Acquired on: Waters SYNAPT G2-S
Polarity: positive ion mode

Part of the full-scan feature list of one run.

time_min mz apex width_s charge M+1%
9.20 225.615 2.8e3 9 2 37
9.20 128.055 2.7e3 11 - -
9.20 159.111 2.6e3 11 - -
9.20 466.324 2.6e3 6 - -
9.20 171.111 2.6e3 6 - -
9.20 526.265 2.5e3 9 - -
9.20 232.120 2.4e3 7 - -
9.20 141.063 2.3e3 9 - -
9.20 197.126 1.9e3 11 - -
9.20 145.094 1.8e3 9 - -
9.20 483.215 1.6e3 11 - -
9.20 253.192 1.1e3 11 - -
9.20 119.078 8.0e2 10 - -
9.20 147.110 5.8e2 11 - -
9.20 118.057 5.5e2 13 - -
9.20 175.106 5.4e2 9 - -
9.20 267.174 5.3e2 11 - -
9.20 161.125 4.9e2 13 - -
9.23 270.960 2.7e3 7 - -
9.23 268.963 2.7e3 9 - -
9.23 177.122 4.4e2 11 - -
9.29 299.108 5.2e2 9 - -
9.31 141.952 4.9e2 17 - -
9.34 285.129 8.4e2 7 - -
9.37 316.247 3.3e3 7 - -
9.37 373.222 1.4e3 7 - -
9.40 213.141 1.7e4 9 - -
9.44 163.069 1.8e3 13 - -
9.49 218.149 9.4e2 11 - -
9.53 261.107 3.1e4 11 1 12
9.53 105.026 1.9e3 11 - -
9.53 192.154 7.5e2 21 - -
9.53 277.080 6.8e2 7 - -
9.53 118.058 6.6e2 11 - -
9.58 301.074 6.1e2 67 - -
9.61 227.121 7.7e2 9 - -
9.61 273.165 7.4e2 33 - -
9.61 233.075 4.5e2 11 - -
9.64 283.149 1.0e3 8 - -
9.71 250.174 2.3e3 9 1 19
9.71 464.291 1.5e3 6 1 24
9.74 192.133 2.0e3 4 - -
9.75 239.085 8.8e2 25 - -
9.75 229.137 7.1e2 34 - -
9.76 308.206 7.4e2 21 - -
9.76 158.148 7.0e2 4 - -
9.78 217.100 6.6e2 29 - -
9.79 181.116 6.1e2 7 - -
9.81 259.091 1.8e3 9 1 20
9.81 297.217 5.3e2 6 - -
9.84 240.228 4.7e3 5 1 21
9.84 381.253 4.3e3 5 1 10
9.84 365.279 2.6e3 5 1 23
9.84 343.297 1.4e3 5 1 32
9.84 343.190 6.1e2 5 - -
9.88 355.263 1.0e3 5 - -
9.93 289.175 1.4e3 7 1 19
9.93 288.288 1.3e3 4 - -
9.93 305.150 7.1e2 3 - -
9.93 174.143 4.4e2 6 - -
9.94 158.147 4.4e3 4 1 12
9.94 244.260 1.6e3 8 - -
9.94 249.182 1.4e3 6 1 21
9.94 200.232 5.3e2 4 - -
9.94 288.252 4.3e2 3 - -
9.97 365.207 1.6e3 8 - -
9.97 381.183 1.0e3 6 1 25
9.98 325.212 1.6e3 5 - -
9.98 200.140 4.8e2 8 - -
9.99 255.154 4.4e2 8 - -
10.00 225.145 6.5e2 4 - -
10.03 214.248 1.7e3 8 1 23
10.05 288.288 3.9e3 4 1 21
10.05 172.164 1.7e3 7 - -
10.05 627.238 9.6e2 7 1 34
10.06 271.185 3.2e3 6 1 8
10.06 230.244 2.5e3 6 - -
10.06 611.260 7.2e2 7 - -
10.09 244.260 2.8e3 6 - -
10.09 228.265 2.1e3 7 - -
10.09 304.284 9.8e2 6 - -
10.13 269.097 6.0e2 15 - -
10.14 191.138 1.2e3 8 - -
10.14 259.129 6.1e2 6 - -
10.14 173.073 5.4e2 35 - -
10.14 237.143 4.9e2 7 - -
10.15 255.153 2.1e3 3 1 11
10.17 171.132 1.2e3 5 - -
10.18 299.182 1.9e3 4 - -
10.19 437.268 4.5e2 8 - -
10.21 373.191 6.3e2 5 - -
10.22 411.146 1.1e3 5 1 20
10.23 395.171 1.0e3 6 1 21
10.23 257.116 7.7e2 4 - -
10.23 373.186 5.8e2 5 - -
10.24 311.145 5.4e2 6 - -
10.24 341.122 4.8e2 5 - -
10.27 217.100 7.3e2 11 - -
10.28 209.148 7.1e2 9 - -
10.28 351.257 6.2e2 21 - -
10.28 281.099 5.1e2 11 - -
10.28 194.112 4.4e2 10 - -
10.30 149.017 8.1e3 5 1 5
10.30 245.075 7.5e3 5 - -
10.30 163.033 1.6e3 5 - -
10.30 121.021 9.6e2 5 - -
10.30 307.132 6.1e2 8 - -
10.36 172.164 4.8e2 7 - -
10.36 213.142 4.7e2 13 - -
10.37 267.155 6.9e2 7 - -
10.37 255.154 4.6e2 6 - -
10.38 269.170 6.9e2 9 - -
10.39 299.182 6.8e2 3 - -
10.40 785.309 9.5e2 8 1 69
10.40 249.181 6.9e2 8 - -
10.40 419.177 4.9e2 4 - -
10.40 231.170 4.5e2 4 - -
10.42 376.262 7.4e3 5 1 19
10.42 348.991 3.3e3 6 - -
10.42 350.988 3.1e3 6 1 15
10.42 98.977 3.0e3 6 - -
10.42 174.986 2.7e3 6 - -
10.42 460.200 2.0e3 6 1 26
10.42 252.994 1.7e3 6 - -
10.42 398.244 1.5e3 5 - -
10.42 329.005 1.5e3 6 - -
10.42 176.983 1.3e3 5 - -
10.42 327.008 1.2e3 6 - -
10.42 769.329 9.2e2 6 1 46
10.42 331.002 5.5e2 6 - -
10.44 250.997 3.1e3 6 - -
10.44 476.174 1.8e3 5 - -
10.44 785.301 1.3e3 7 1 49
10.47 476.177 5.5e2 14 - -
10.50 361.181 5.0e2 2 - -
10.50 345.203 4.7e2 5 - -
10.51 350.255 2.0e3 18 - -
10.51 252.119 1.1e3 4 - -
10.56 214.121 2.6e3 5 - -
10.59 557.358 6.5e2 4 2 45
10.59 349.106 4.4e2 3 - -
10.60 535.345 6.0e2 5 2 44
10.60 228.264 5.1e2 8 - -
10.61 285.202 7.5e2 3 - -
10.61 72.929 5.0e2 3 - -
10.62 523.183 8.3e2 5 - -
10.62 507.208 7.0e2 5 - -
10.64 329.230 2.1e3 6 - -
10.66 453.174 1.2e4 5 1 21
10.66 437.199 5.7e3 5 1 28
10.66 415.215 3.7e3 5 1 24
10.66 119.078 1.4e3 5 - -
10.66 374.330 1.4e3 5 - -
10.66 273.165 5.2e2 40 - -
10.69 409.287 2.2e3 4 1 18
10.69 268.261 1.5e3 4 1 21
10.69 393.313 1.4e3 5 - -
10.69 371.329 7.0e2 4 1 27
10.71 304.299 2.0e3 4 1 18
10.71 316.320 7.2e2 4 - -
10.72 209.185 2.0e3 8 - -
10.72 258.275 1.4e3 5 1 18
10.73 183.108 4.4e2 4 - -
10.73 272.292 7.9e2 8 1 27
10.77 155.123 6.0e2 5 - -
10.77 200.139 5.1e2 8 - -
10.79 137.035 4.6e2 11 - -
10.80 399.155 5.4e2 3 - -
10.80 241.881 5.3e2 7 - -
10.80 213.181 4.5e2 8 - -
10.80 377.169 8.8e2 3 - -
10.82 229.137 5.3e2 4 - -
10.82 236.163 5.3e2 7 - -
10.83 239.159 1.1e3 5 - -
10.84 241.173 8.6e2 6 - -
10.84 115.957 5.3e2 32 - -
10.84 254.081 4.9e2 7 - -
10.86 219.170 4.4e2 8 - -
10.86 256.081 4.3e2 7 - -
10.87 285.202 5.5e3 5 1 18
10.87 301.176 1.2e3 7 - -
10.87 357.169 7.7e2 9 - -
10.87 198.181 5.3e2 5 - -
10.89 329.231 8.7e2 4 - -
10.89 307.248 8.1e2 5 - -
10.89 412.287 4.7e2 5 - -
10.90 97.961 1.1e3 114 - -
10.90 249.181 5.8e2 8 - -
10.92 327.214 8.6e2 5 - -
10.92 235.164 6.5e2 22 - -
10.92 516.255 5.0e2 6 - -
10.94 337.236 2.8e3 8 1 26
10.94 353.210 1.3e3 9 - -
10.94 191.175 8.3e2 10 - -
10.94 135.110 6.1e2 9 - -
10.94 309.183 5.6e2 8 - -
10.94 523.204 5.4e2 6 - -
10.94 301.075 5.4e2 9 - -
10.95 293.208 2.0e3 7 - -
10.95 285.092 1.6e3 9 1 24
